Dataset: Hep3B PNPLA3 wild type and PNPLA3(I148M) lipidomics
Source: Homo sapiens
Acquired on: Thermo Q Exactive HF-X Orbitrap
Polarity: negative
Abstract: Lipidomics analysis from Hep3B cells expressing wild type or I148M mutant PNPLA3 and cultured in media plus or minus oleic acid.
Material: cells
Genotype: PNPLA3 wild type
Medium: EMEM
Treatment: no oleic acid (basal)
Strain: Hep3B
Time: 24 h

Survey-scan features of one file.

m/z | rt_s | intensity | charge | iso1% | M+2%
778.5035 | 503 | 5.2e4 | - | - | -
735.5306 | 503 | 5.0e4 | 1 | 50 | -
720.4830 | 504 | 1.3e5 | 1 | 52 | -
690.4512 | 504 | 9.7e4 | - | - | -
763.5615 | 505 | 1.0e5 | 1 | 40 | -
691.4556 | 505 | 9.3e4 | 1 | 46 | -
708.4842 | 505 | 8.8e4 | 1 | 41 | -
731.4885 | 505 | 5.5e4 | 1 | 44 | -
214.5354 | 505 | 5.0e4 | - | - | -
818.5552 | 505 | 4.8e4 | - | - | -
791.4877 | 505 | 4.7e4 | 1 | 54 | -
820.5706 | 505 | 4.5e4 | 1 | 52 | -
1082.6488 | 506 | 6.8e4 | 1 | 79 | 28
248.9727 | 507 | 1.4e5 | - | - | -
844.5679 | 507 | 7.0e4 | - | - | -
1269.7323 | 508 | 1.7e5 | 1 | 75 | 24
732.5391 | 508 | 4.2e4 | - | - | -
731.5350 | 510 | 7.5e4 | - | - | -
780.5190 | 510 | 7.4e4 | 1 | 62 | -
804.5198 | 510 | 4.3e4 | - | - | -
769.5055 | 511 | 1.3e5 | - | - | -
244.9005 | 511 | 4.5e4 | - | - | -
520.3773 | 512 | 2.3e5 | 1 | 28 | -
355.3219 | 513 | 6.0e4 | - | - | -
678.4504 | 513 | 5.9e4 | - | - | -
764.5001 | 513 | 4.4e4 | 1 | 62 | -
864.5015 | 514 | 5.3e4 | 1 | 61 | -
945.2029 | 514 | 3.8e4 | 1 | 86 | 65
1040.6383 | 515 | 1.7e5 | 1 | 52 | 23
920.5957 | 515 | 1.1e5 | 1 | 54 | -
780.4815 | 515 | 3.6e4 | - | - | -
717.4718 | 517 | 1.1e5 | 1 | 37 | -
761.5459 | 518 | 2.6e5 | 1 | 42 | -
214.5321 | 518 | 5.6e4 | - | - | -
734.5009 | 519 | 6.9e4 | - | - | -
348.9541 | 519 | 6.2e4 | - | - | -
850.5451 | 519 | 3.5e4 | - | - | -
550.3878 | 521 | 8.9e4 | - | - | -
891.5200 | 522 | 4.4e4 | - | - | -
610.4456 | 523 | 1.4e5 | - | - | -
693.4716 | 523 | 1.2e5 | 1 | 37 | -
901.5446 | 523 | 9.0e4 | 1 | 85 | -
869.5343 | 524 | 2.0e5 | 1 | 48 | -
872.5447 | 524 | 1.2e5 | 1 | 51 | -
522.3931 | 524 | 7.5e4 | - | - | -
233.9304 | 524 | 6.1e4 | - | - | -
329.0327 | 525 | 1.7e5 | - | - | -
594.4352 | 525 | 6.9e4 | - | - | -
774.5204 | 525 | 4.1e4 | - | - | -
757.5030 | 525 | 4.1e4 | 1 | 70 | -
212.9105 | 526 | 3.1e5 | - | - | -
861.4895 | 526 | 7.3e4 | 1 | 64 | -
611.4488 | 526 | 6.0e4 | - | - | -
958.5029 | 526 | 4.5e4 | - | - | -
666.4509 | 527 | 1.5e5 | 1 | 49 | -
227.9815 | 527 | 4.5e4 | - | - | -
401.0824 | 527 | 3.7e4 | - | - | -
241.9960 | 528 | 1.6e5 | - | - | -
842.5555 | 528 | 1.5e5 | 1 | 46 | -
248.9725 | 528 | 1.2e5 | - | - | -
893.5196 | 528 | 1.0e5 | 1 | 52 | -
718.5745 | 528 | 9.5e4 | - | - | -
1066.6531 | 529 | 3.5e5 | 1 | 56 | 26
831.5052 | 529 | 1.3e5 | 1 | 43 | -
701.5844 | 530 | 3.3e5 | - | - | -
802.4640 | 530 | 1.1e5 | - | - | -
923.4947 | 530 | 8.2e4 | - | - | -
430.0690 | 530 | 7.9e4 | - | - | -
691.5555 | 530 | 5.4e4 | - | - | -
242.1759 | 530 | 3.6e4 | - | - | -
815.5613 | 531 | 1.7e5 | 1 | 62 | -
213.9105 | 531 | 5.6e4 | - | - | -
784.4905 | 531 | 5.3e4 | - | - | -
957.5660 | 531 | 4.8e4 | - | - | -
481.4628 | 531 | 4.2e4 | - | - | -
792.4827 | 531 | 3.9e4 | - | - | -
514.8923 | 531 | 3.7e4 | - | - | -
719.5763 | 532 | 4.8e4 | - | - | -
271.0160 | 533 | 3.2e5 | - | - | -
839.6192 | 533 | 1.2e5 | - | - | -
715.6126 | 533 | 5.9e4 | - | - | -
236.1052 | 533 | 4.8e4 | - | - | -
1017.4599 | 533 | 4.7e4 | - | - | -
230.9860 | 533 | 4.5e4 | - | - | -
250.9645 | 533 | 4.5e4 | - | - | -
702.5876 | 534 | 1.7e5 | - | - | -
264.9344 | 534 | 7.9e4 | - | - | -
1091.4674 | 534 | 6.7e4 | - | - | -
821.4812 | 534 | 4.6e4 | - | - | -
1024.4841 | 534 | 4.1e4 | - | - | -
888.5096 | 534 | 1.8e5 | - | - | -
216.8792 | 534 | 8.2e4 | - | - | -
754.5039 | 534 | 6.7e4 | - | - | -
737.5803 | 534 | 6.5e4 | - | - | -
866.5560 | 534 | 6.4e4 | - | - | -
302.8284 | 534 | 4.4e4 | - | - | -
204.9399 | 534 | 4.4e4 | - | - | -
224.9988 | 534 | 3.9e4 | - | - | -
383.3532 | 534 | 3.9e4 | - | - | -
249.9636 | 535 | 2.0e5 | - | - | -
955.4934 | 535 | 1.6e5 | - | - | -
794.5556 | 535 | 1.2e5 | - | - | -
898.5604 | 535 | 9.0e4 | 1 | 56 | -
756.5186 | 535 | 7.4e4 | - | - | -
797.6003 | 535 | 5.7e4 | - | - | -
228.9938 | 535 | 5.3e4 | - | - | -
313.2386 | 535 | 4.5e4 | - | - | -
227.0922 | 535 | 3.6e4 | - | - | -
743.4876 | 536 | 1.8e5 | 1 | 60 | -
904.5998 | 536 | 1.4e5 | 1 | 57 | -
207.0883 | 536 | 8.5e4 | - | - | -
840.6220 | 536 | 7.9e4 | - | - | -
219.8783 | 536 | 7.6e4 | - | - | -
1023.4802 | 536 | 7.1e4 | - | - | -
202.9284 | 536 | 6.1e4 | - | - | -
887.5061 | 537 | 3.5e5 | - | - | -
749.6026 | 537 | 2.5e5 | 1 | 53 | -
214.5289 | 537 | 1.3e5 | - | - | -
407.1686 | 537 | 1.2e5 | - | - | -
841.6273 | 537 | 1.1e5 | - | - | -
889.5126 | 537 | 8.5e4 | - | - | -
681.6152 | 537 | 7.6e4 | - | - | -
743.5957 | 537 | 6.0e4 | - | - | -
239.0923 | 537 | 4.9e4 | - | - | -
1085.4507 | 537 | 4.7e4 | - | - | -
819.9513 | 537 | 4.1e4 | - | - | -
629.4429 | 537 | 3.8e4 | - | - | -
811.5826 | 538 | 1.7e5 | 1 | 55 | -
861.5921 | 538 | 9.5e4 | - | - | -
956.4984 | 538 | 8.7e4 | - | - | -
895.5491 | 538 | 6.3e4 | - | - | -
791.6132 | 538 | 5.9e4 | - | - | -
218.8776 | 538 | 5.8e4 | - | - | -
595.3250 | 538 | 5.6e4 | - | - | -
227.9815 | 538 | 4.5e4 | - | - | -
787.5228 | 539 | 2.6e5 | 1 | 46 | -
843.5034 | 539 | 2.1e5 | 1 | 45 | -
620.4510 | 539 | 2.1e5 | 1 | 48 | -
922.5610 | 539 | 1.3e5 | 1 | 60 | -
829.5924 | 539 | 7.4e4 | 1 | 62 | -
236.9298 | 539 | 7.1e4 | - | - | -
224.8800 | 539 | 6.4e4 | - | - | -
297.0590 | 539 | 5.0e4 | - | - | -
226.9655 | 539 | 4.6e4 | - | - | -
239.1287 | 539 | 4.1e4 | - | - | -
743.6352 | 539 | 3.6e4 | - | - | -
242.1762 | 539 | 3.5e4 | - | - | -
552.4636 | 540 | 1.0e5 | - | - | -
1257.7310 | 540 | 9.0e4 | 1 | 84 | -
858.5239 | 540 | 7.3e4 | - | - | -
486.9968 | 540 | 6.4e4 | - | - | -
221.8785 | 540 | 6.2e4 | - | - | -
760.5147 | 541 | 1.0e5 | - | - | -
956.5626 | 542 | 2.6e5 | 1 | 58 | -
766.5246 | 542 | 6.9e4 | - | - | -
401.0827 | 542 | 4.1e4 | - | - | -
818.5001 | 542 | 4.0e4 | - | - | -
826.5320 | 542 | 3.5e4 | - | - | -
222.8779 | 543 | 1.2e5 | - | - | -
220.8772 | 543 | 9.5e4 | - | - | -
758.5430 | 543 | 7.0e4 | - | - | -
843.5585 | 543 | 5.5e4 | - | - | -
530.3101 | 544 | 3.7e4 | - | - | -
718.5744 | 544 | 5.0e4 | - | - | -
815.5631 | 545 | 5.2e4 | - | - | -
823.5789 | 545 | 4.1e4 | - | - | -
834.5095 | 546 | 1.0e5 | 1 | 52 | -
891.5206 | 546 | 7.5e4 | - | - | -
730.4669 | 546 | 6.2e4 | - | - | -
691.5562 | 546 | 4.5e4 | - | - | -
243.1600 | 547 | 3.7e4 | - | - | -
280.9830 | 548 | 6.9e4 | - | - | -
242.9945 | 548 | 6.6e4 | - | - | -
823.4879 | 548 | 6.1e4 | - | - | -
701.5844 | 549 | 2.8e5 | 1 | 55 | -
806.4983 | 549 | 2.1e5 | 1 | 42 | -
858.4732 | 549 | 1.7e5 | 1 | 41 | -
994.4488 | 549 | 6.2e4 | - | - | -
214.5260 | 550 | 1.7e5 | - | - | -
1423.0496 | 550 | 1.2e5 | - | - | -
890.5170 | 550 | 1.1e5 | - | - | -
762.5060 | 550 | 1.1e5 | - | - | -
767.4879 | 550 | 9.8e4 | - | - | -
958.5038 | 550 | 6.2e4 | - | - | -
728.1912 | 550 | 5.6e4 | - | - | -
813.4940 | 550 | 5.2e4 | - | - | -
722.1408 | 550 | 5.0e4 | - | - | -
356.1441 | 550 | 5.0e4 | - | - | -
852.4564 | 551 | 9.0e4 | - | - | -
1399.9954 | 551 | 6.8e4 | 1 | 78 | -
722.8553 | 551 | 6.8e4 | - | - | -
728.6031 | 551 | 6.5e4 | - | - | -
294.1794 | 551 | 5.9e4 | - | - | -
686.5311 | 552 | 3.1e5 | 1 | 37 | -
1151.7066 | 552 | 3.0e5 | 1 | 81 | 37
926.4609 | 552 | 8.6e4 | 1 | 67 | -
719.4971 | 552 | 5.1e4 | - | - | -
988.4301 | 552 | 4.6e4 | - | - | -
681.6155 | 553 | 8.6e4 | - | - | -
1424.0524 | 554 | 7.5e4 | - | - | -
